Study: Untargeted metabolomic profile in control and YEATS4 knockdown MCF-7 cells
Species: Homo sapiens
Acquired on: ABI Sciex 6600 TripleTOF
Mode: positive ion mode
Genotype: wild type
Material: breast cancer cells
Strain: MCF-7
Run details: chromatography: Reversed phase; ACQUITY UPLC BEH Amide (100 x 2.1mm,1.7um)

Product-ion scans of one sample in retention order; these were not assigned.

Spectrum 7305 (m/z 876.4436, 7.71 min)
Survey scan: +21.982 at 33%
876.4469[999]
859.4097[52]
858.4171[34]
367.1559[26]
96.9426[17]
184.0811[17]
503.1458[17]
696.2385[17]
771.4144[17]
838.4654[17]
204.0879[9]
204.8838[9]
209.9274[9]
223.2644[9]

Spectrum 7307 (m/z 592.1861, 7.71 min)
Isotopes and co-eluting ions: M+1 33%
592.1879[999]
533.1074[596]
409.1034[496]
574.1738[228]
515.1068[140]
474.0323[133]
184.0773[105]
350.0396[105]
64.9092[53]
72.0831[53]
86.1001[53]
104.1093[53]
137.0836[53]
185.0835[53]

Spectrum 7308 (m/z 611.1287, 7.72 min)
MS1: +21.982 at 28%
184.0792[999]
86.1001[24]
355.0929[22]

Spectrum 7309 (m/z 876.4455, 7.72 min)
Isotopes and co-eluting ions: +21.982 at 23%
876.4386[999]
859.4138[69]
184.0811[54]
858.4418[25]
367.1451[15]
70.0666[10]
86.1001[10]
136.0784[10]
199.9214[10]
210.1392[10]
218.8306[10]
429.0743[10]
543.3090[10]
586.1092[10]

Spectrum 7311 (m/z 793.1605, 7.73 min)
367.1534[999]
184.0812[423]
70.0655[296]
469.1009[185]
104.1123[95]
389.1427[95]
72.0844[74]
86.0963[74]
226.1274[74]
695.1418[74]
136.0818[58]
169.0975[58]
216.1096[58]
325.1643[58]

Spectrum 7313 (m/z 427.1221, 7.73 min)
244.0500[999]
350.0345[180]
368.0453[175]
86.0989[124]
409.1150[69]
72.0808[32]
427.1234[32]
104.1094[30]
184.9728[22]
198.0936[21]

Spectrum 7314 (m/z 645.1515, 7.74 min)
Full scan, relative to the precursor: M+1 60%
645.1519[999]
516.1060[730]
387.0607[679]
244.0478[560]
570.1302[403]
627.1350[282]
441.0666[250]
184.0793[247]
368.0507[230]
350.0345[199]
222.0398[192]
498.0867[135]
70.0655[102]
179.0536[102]

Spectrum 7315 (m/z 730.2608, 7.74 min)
730.2640[999]
184.0793[87]
367.1588[47]
70.0714[31]
104.1108[31]
124.9467[31]
142.8344[31]
193.8167[31]
259.8030[31]
262.1801[31]
270.2167[31]
319.0504[31]
336.8101[31]
353.0120[31]

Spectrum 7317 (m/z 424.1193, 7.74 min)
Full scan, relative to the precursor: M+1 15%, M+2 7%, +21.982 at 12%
192.0405[999]
259.0517[891]
214.0261[499]
349.0836[239]
277.0539[225]
156.0164[223]
260.0275[190]
295.0690[151]
174.0271[142]
162.0239[133]
241.0385[127]
232.0387[115]
84.0483[103]
97.0313[103]

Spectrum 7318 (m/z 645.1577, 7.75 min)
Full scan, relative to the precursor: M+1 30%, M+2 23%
516.1160[999]
387.0638[912]
627.1531[390]
570.1206[386]
441.0610[235]
179.0556[173]
209.0144[173]
199.0760[130]
214.0281[130]
259.0472[130]
498.1028[130]
131.0552[87]
144.9603[87]
184.0890[87]

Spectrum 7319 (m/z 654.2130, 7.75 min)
654.2151[999]
525.1717[308]
171.0826[156]
637.1954[152]
562.1488[115]
421.0981[100]
550.1480[98]
355.0908[97]
636.1989[67]
484.1378[65]
619.1719[55]
508.1396[53]
487.1140[48]
381.1118[45]

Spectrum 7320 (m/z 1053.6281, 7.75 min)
1053.6349[999]
654.2115[207]
184.0795[59]
746.4637[59]
171.0826[44]
373.1997[44]
421.1125[44]
520.2877[44]
636.2095[44]
747.4623[44]
1011.8473[44]
1025.6135[44]
1025.8701[44]
1026.1086[44]

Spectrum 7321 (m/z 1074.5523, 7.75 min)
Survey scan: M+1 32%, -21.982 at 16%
1053.8174[999]
1074.5441[768]
1022.5329[305]
1054.0273[305]
184.0814[244]
364.1439[244]
1022.0251[244]
1053.6349[244]
1054.2463[244]
1066.0428[244]
367.1537[183]
957.9865[183]
130.1141[122]
136.0770[122]

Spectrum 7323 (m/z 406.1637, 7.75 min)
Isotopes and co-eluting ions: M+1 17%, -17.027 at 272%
148.0665[999]
130.0532[450]
277.1147[373]
184.0776[255]
84.0470[241]
214.0795[202]
102.0563[185]
260.0932[146]
97.0313[109]
242.0782[87]
146.9860[65]
168.0757[65]
196.0656[65]
206.0646[65]

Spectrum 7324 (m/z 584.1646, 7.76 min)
509.1190[999]
455.1050[646]
231.0528[397]
380.0810[315]
305.0350[306]
211.0266[259]
184.0833[221]
235.0239[221]
177.0416[176]
277.0656[176]
97.0299[132]
340.0732[132]
352.0703[132]
362.0738[132]

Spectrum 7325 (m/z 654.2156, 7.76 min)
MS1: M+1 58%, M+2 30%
654.2151[999]
525.1653[232]
637.1918[134]
171.0826[125]
562.1522[105]
355.0908[80]
421.1010[72]
636.1989[70]
484.1378[57]
550.1447[56]
381.1091[43]
487.1110[40]
508.1333[35]
619.1824[35]

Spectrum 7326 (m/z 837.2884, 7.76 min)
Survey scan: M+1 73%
184.0814[999]
837.2828[388]
654.2115[184]
70.0667[77]
525.1653[75]
820.2501[53]
55.0573[32]
72.0832[32]
562.1388[32]
637.1918[32]
708.2576[32]
60.0447[21]
136.0704[21]
141.1064[21]

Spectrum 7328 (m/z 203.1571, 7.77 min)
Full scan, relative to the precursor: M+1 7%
70.0666[999]
71.0618[281]
116.0740[193]
88.0870[104]
162.9515[93]
46.0653[84]
86.0974[78]
158.1313[77]
72.0819[48]
118.9257[43]
125.0015[32]

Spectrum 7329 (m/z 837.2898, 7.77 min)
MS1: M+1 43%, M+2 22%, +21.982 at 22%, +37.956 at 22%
184.0790[999]
837.2807[500]
70.0666[110]
654.2242[73]
104.1092[70]
86.0974[49]
820.2561[49]
124.9999[30]
136.0849[30]
471.2484[30]
566.2935[30]
708.2221[30]

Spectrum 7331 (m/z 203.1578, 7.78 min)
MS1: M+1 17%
70.0677[999]
71.0618[289]
116.0725[141]
88.0909[124]
46.0663[100]
158.1366[92]
72.0819[87]
162.9533[63]
118.9257[31]
86.1000[23]
104.1150[23]
115.0904[23]
126.1070[23]

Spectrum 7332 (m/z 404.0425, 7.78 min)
112.0516[999]
184.0771[103]
70.0677[56]
95.0232[56]
97.0283[56]
125.0031[56]
69.0469[37]
71.0641[37]
86.0974[37]
116.0725[37]
119.9979[37]
206.0560[37]
207.0699[37]

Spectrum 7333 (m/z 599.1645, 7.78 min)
97.0324[999]
184.0809[528]
112.0531[396]
293.9973[396]
526.1596[396]
98.0303[264]
104.1150[264]
397.0945[264]
405.0114[264]
406.0388[264]
466.0096[264]
151.8557[132]
171.7924[132]
176.9888[132]

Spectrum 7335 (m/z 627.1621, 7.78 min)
355.0846[999]
307.0601[988]
627.1656[876]
211.0302[786]
184.0809[629]
231.0544[629]
369.1078[629]
409.1115[629]
498.1172[629]
191.0520[471]
223.0773[471]
454.1300[471]
484.1459[471]
538.1515[471]

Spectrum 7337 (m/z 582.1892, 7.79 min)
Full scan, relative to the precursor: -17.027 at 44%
582.1895[999]
355.0956[726]
453.1457[354]
250.1025[305]
565.1642[288]
184.0773[248]
436.1217[238]
484.1402[174]
399.1588[139]
177.0376[104]
179.0553[104]
258.0660[104]
309.0832[104]
466.1254[104]

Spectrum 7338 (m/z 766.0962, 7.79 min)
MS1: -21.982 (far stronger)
626.0265[999]
530.0098[839]
644.0453[812]
184.0773[358]
432.0254[231]
70.0690[228]
232.0876[152]
330.0710[152]
490.9796[152]
115.0920[114]
185.0835[114]
296.9618[114]
394.9415[114]
528.0413[114]

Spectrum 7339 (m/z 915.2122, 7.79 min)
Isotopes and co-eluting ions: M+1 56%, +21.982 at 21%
712.1254[999]
308.1030[298]
583.0714[61]

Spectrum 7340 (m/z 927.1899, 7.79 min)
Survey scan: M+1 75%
184.0773[999]
805.1249[292]
927.1962[188]
712.1291[103]
787.1304[61]
308.1006[45]
86.1001[30]
168.0719[30]
186.8774[30]
204.1000[30]
367.1586[30]
555.0797[30]
559.8679[30]
588.7797[30]

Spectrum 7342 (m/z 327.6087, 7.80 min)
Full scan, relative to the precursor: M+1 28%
84.0469[999]
171.0805[534]
130.0562[320]
76.0438[214]
85.0497[214]
92.0184[214]
140.0232[214]
142.0376[214]
170.0307[214]
172.0893[214]
177.0432[214]
231.0632[214]
235.0279[214]
243.0541[214]

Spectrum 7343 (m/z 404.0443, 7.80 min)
112.0547[999]
97.0325[57]
184.0773[43]
85.0484[28]
95.0260[28]
130.0562[28]

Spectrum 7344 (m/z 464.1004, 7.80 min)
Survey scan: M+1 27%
252.0822[999]
234.0722[32]
464.1038[32]
136.0637[24]
162.0845[24]
251.3086[24]
343.0154[24]

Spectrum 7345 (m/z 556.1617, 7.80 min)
252.0822[999]
298.0720[528]
427.1232[396]
556.1696[396]
130.0530[264]
184.0830[264]
257.0917[264]
409.1091[264]
538.1390[264]
136.0703[132]
143.0326[132]
152.0447[132]
156.0548[132]
177.0526[132]

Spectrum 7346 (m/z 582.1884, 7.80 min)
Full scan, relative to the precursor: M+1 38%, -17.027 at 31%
582.1895[999]
355.0929[591]
565.1542[351]
184.0754[281]
453.1397[281]
340.0804[211]
399.1560[211]
436.1129[211]
484.1464[211]
177.0395[141]
209.0547[141]
231.0546[141]
250.0981[141]
409.1034[141]

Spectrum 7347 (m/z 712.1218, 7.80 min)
308.1006[999]
179.0553[122]
184.0830[122]
70.0643[82]
97.0298[82]
162.0237[82]
355.0850[82]
582.1725[82]
583.0850[82]
113.0596[41]
116.0211[41]
159.0926[41]
167.1221[41]
217.1437[41]

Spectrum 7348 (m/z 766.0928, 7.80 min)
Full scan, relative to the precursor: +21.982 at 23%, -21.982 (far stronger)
626.0370[999]
644.0346[843]
530.0098[586]
70.0655[215]
184.0792[215]
432.0312[215]
86.0975[143]
232.0919[143]
330.0659[143]
394.9415[143]
490.9765[143]
508.9788[143]
159.0890[72]
185.0854[72]

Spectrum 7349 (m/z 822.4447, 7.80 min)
822.4481[999]
184.0773[545]
626.0335[477]
70.0702[173]
490.9889[173]
665.3832[173]
185.0893[86]
187.8585[86]
194.0808[86]
214.9705[86]
226.1252[86]
228.1139[86]
232.9705[86]
233.1336[86]

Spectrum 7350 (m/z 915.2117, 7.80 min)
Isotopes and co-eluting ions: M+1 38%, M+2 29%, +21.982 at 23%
712.1291[999]
308.1030[283]
583.0816[72]
915.2060[72]
614.1490[43]
179.0516[29]
184.0811[29]
245.1356[29]
734.4356[29]
805.8549[29]
822.4682[29]
822.9519[29]

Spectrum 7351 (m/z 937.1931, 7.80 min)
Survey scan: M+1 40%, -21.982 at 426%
712.1216[999]
734.1081[843]
308.1055[175]
592.3418[175]
605.0649[175]
613.1707[175]
881.8140[175]
184.0735[87]
199.2047[87]
217.0919[87]
268.3047[87]
308.2116[87]
310.0945[87]
319.2410[87]

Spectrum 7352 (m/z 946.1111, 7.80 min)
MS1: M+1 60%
946.1209[999]
542.0845[938]
348.0861[199]
184.0830[149]
70.0678[99]
86.0975[99]
101.0732[99]
136.0653[99]
224.1156[99]
325.1996[99]
366.2194[99]
428.0648[99]
450.0368[99]
470.2519[99]

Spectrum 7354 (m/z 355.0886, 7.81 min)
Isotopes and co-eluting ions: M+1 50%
184.0830[999]
234.9180[999]
84.0469[500]
103.8700[500]
110.0273[500]
131.0502[500]
163.0450[500]
174.1307[500]
177.0469[500]
193.1012[500]
212.7857[500]
215.7934[500]
225.9688[500]
235.0386[500]

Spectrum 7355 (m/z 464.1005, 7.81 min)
252.0845[999]
234.0701[25]
162.0845[24]

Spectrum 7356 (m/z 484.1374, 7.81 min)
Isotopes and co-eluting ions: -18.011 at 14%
355.0850[999]
252.0822[515]
231.0482[410]
177.0413[382]
235.0322[244]
211.0284[186]
179.0516[136]
209.0161[135]
130.0530[113]
199.0757[113]
409.1005[113]
288.0734[91]
484.1340[91]
131.0502[68]

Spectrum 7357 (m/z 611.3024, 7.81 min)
184.0792[999]
355.0823[194]
356.0947[97]
409.1005[97]
177.0376[65]
211.0202[65]
235.0300[65]
402.0025[65]
484.1433[65]
513.3031[65]
44.9590[32]
57.0118[32]
136.0621[32]
179.0553[32]

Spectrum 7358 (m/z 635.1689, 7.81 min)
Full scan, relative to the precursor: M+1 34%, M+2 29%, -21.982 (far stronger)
635.1704[999]
506.1165[267]
377.0753[37]
617.1653[36]
362.0546[35]
488.0971[14]
618.1328[12]
278.0813[10]
233.0113[8]
542.1172[8]
560.1372[8]
184.0792[6]
296.0954[6]
320.0500[6]

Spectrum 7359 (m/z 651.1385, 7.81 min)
651.1336[999]
635.1669[545]
522.0933[116]
633.1248[93]
506.1134[81]
344.0312[36]
576.0983[36]
378.0392[27]
312.0725[18]
346.0570[18]
360.0198[18]
362.0653[18]
588.3603[18]
617.1758[18]

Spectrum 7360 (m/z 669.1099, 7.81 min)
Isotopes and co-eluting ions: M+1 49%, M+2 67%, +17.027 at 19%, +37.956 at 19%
669.1078[999]
651.1336[299]
396.0035[280]
540.0740[119]
231.0504[84]
364.0308[84]
594.0771[83]
320.9608[67]
437.0173[50]
86.0988[33]
145.0634[33]
206.0582[33]
266.9529[33]
274.1162[33]

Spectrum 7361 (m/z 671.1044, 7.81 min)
671.1014[999]
669.1005[291]
397.9972[249]
596.0690[196]
542.0649[118]
268.9497[78]
306.0836[78]
322.9479[78]
363.9986[78]
366.0365[78]
413.0041[78]
439.0350[78]
653.0931[78]
669.3550[78]

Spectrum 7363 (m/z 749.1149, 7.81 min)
651.1301[999]
604.0524[708]
622.0629[260]
508.0248[214]
136.0653[154]
232.0961[41]
410.0448[41]
633.1354[41]
744.1222[41]
70.0655[20]
91.9995[20]
102.8869[20]
184.0773[20]
184.2032[20]

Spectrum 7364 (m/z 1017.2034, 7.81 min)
613.1812[999]
651.1479[174]
484.1433[104]
614.1768[104]
355.0876[70]
615.2082[70]
44.0626[35]
60.9091[35]
69.0434[35]
184.0811[35]
194.8942[35]
208.8739[35]
211.8090[35]
279.9500[35]

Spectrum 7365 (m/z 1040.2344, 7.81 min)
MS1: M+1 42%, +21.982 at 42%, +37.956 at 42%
613.1846[999]
1040.2281[283]
636.1909[81]
355.0717[54]
484.1402[54]
635.1740[54]
1017.2936[54]
70.0631[27]
72.0843[27]
175.9547[27]
184.0849[27]
252.9867[27]
261.1887[27]
344.4249[27]

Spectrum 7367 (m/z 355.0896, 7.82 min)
130.0530[999]
177.0469[999]
235.0343[999]
76.0450[500]
84.0881[500]
85.0419[500]
88.9121[500]
113.9400[500]
115.8728[500]
129.0612[500]
131.0405[500]
136.0637[500]
143.0594[500]
163.0450[500]

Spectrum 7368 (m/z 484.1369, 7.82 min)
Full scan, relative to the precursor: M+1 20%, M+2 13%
355.0876[999]
231.0504[567]
177.0395[539]
235.0257[522]
209.0121[253]
409.1005[202]
211.0284[190]
130.0514[189]
199.0817[95]
179.0516[92]
145.0634[63]
257.0826[63]
131.0534[50]
466.1193[50]

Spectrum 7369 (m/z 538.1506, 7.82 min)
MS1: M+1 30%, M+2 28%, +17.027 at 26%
231.0504[999]
409.1005[464]
538.1553[295]
199.0797[231]
235.0322[186]
265.0390[186]
355.0929[185]
130.0530[112]
145.0634[112]
177.0395[112]
181.0675[112]
211.0284[112]
288.0710[112]
484.1340[112]

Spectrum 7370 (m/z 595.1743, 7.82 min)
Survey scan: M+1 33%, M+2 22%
595.1704[999]
288.0734[481]
466.1254[416]
231.0504[228]
538.1553[228]
265.0481[152]
391.0911[152]
462.3192[152]
520.1235[152]
83.9722[76]
148.0509[76]
171.1503[76]
177.0395[76]
181.0732[76]

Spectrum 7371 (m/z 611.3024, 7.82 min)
184.0792[999]
421.1061[173]
595.1738[173]
222.0900[116]
356.1000[116]
363.0982[116]
550.1241[116]
562.1913[116]
125.0032[58]
147.0710[58]
153.0723[58]
177.0376[58]
231.0397[58]
235.0236[58]

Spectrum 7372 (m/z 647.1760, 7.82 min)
184.0773[999]
356.0814[97]
545.9820[97]
572.1080[97]
629.1635[97]
56.9344[48]
243.0453[48]
252.7923[48]
258.7460[48]
321.6838[48]
328.2352[48]
353.1385[48]
377.6868[48]
387.0577[48]

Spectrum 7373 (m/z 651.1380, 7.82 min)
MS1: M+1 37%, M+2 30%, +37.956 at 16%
651.1336[999]
522.0901[168]
633.1107[70]
344.0364[44]
378.0255[32]
576.0983[32]
346.0570[26]
634.1189[19]
184.0716[13]
312.0700[13]
504.0762[13]
588.7081[13]
649.1484[13]
70.0655[6]

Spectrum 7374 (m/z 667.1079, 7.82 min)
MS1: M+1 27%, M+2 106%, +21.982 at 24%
667.1062[999]
651.1408[435]
649.0983[144]
538.0608[132]
360.0038[129]
288.0782[128]
394.0120[115]
592.0784[92]
328.0315[69]
362.0332[69]
522.0804[69]
184.0906[46]
231.0439[46]
272.0168[46]

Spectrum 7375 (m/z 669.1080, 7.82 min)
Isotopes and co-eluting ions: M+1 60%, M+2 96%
669.1114[999]
395.9979[145]
540.0577[136]
594.0635[98]
320.9659[96]
364.0227[71]
437.0143[61]
667.1099[61]
288.9877[49]
651.0834[49]
288.0758[36]
318.0143[36]
330.0327[36]
362.0064[36]

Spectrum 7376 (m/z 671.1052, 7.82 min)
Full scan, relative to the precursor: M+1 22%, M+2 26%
671.1086[999]
669.1005[221]
398.0000[209]
596.0656[168]
366.0204[163]
542.0649[114]
653.1003[91]
322.9656[68]
396.0035[68]
542.1794[68]
594.0737[68]
596.1788[68]
231.0482[46]
274.1185[46]

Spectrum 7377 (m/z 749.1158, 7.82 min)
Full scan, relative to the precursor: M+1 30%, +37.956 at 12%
651.1301[999]
671.1014[112]
123.0577[45]
274.1162[45]
398.0028[45]
413.0012[45]
422.9625[45]
633.1248[45]
695.1969[45]
43.9610[22]
119.9780[22]
121.8758[22]
183.1347[22]
184.0716[22]
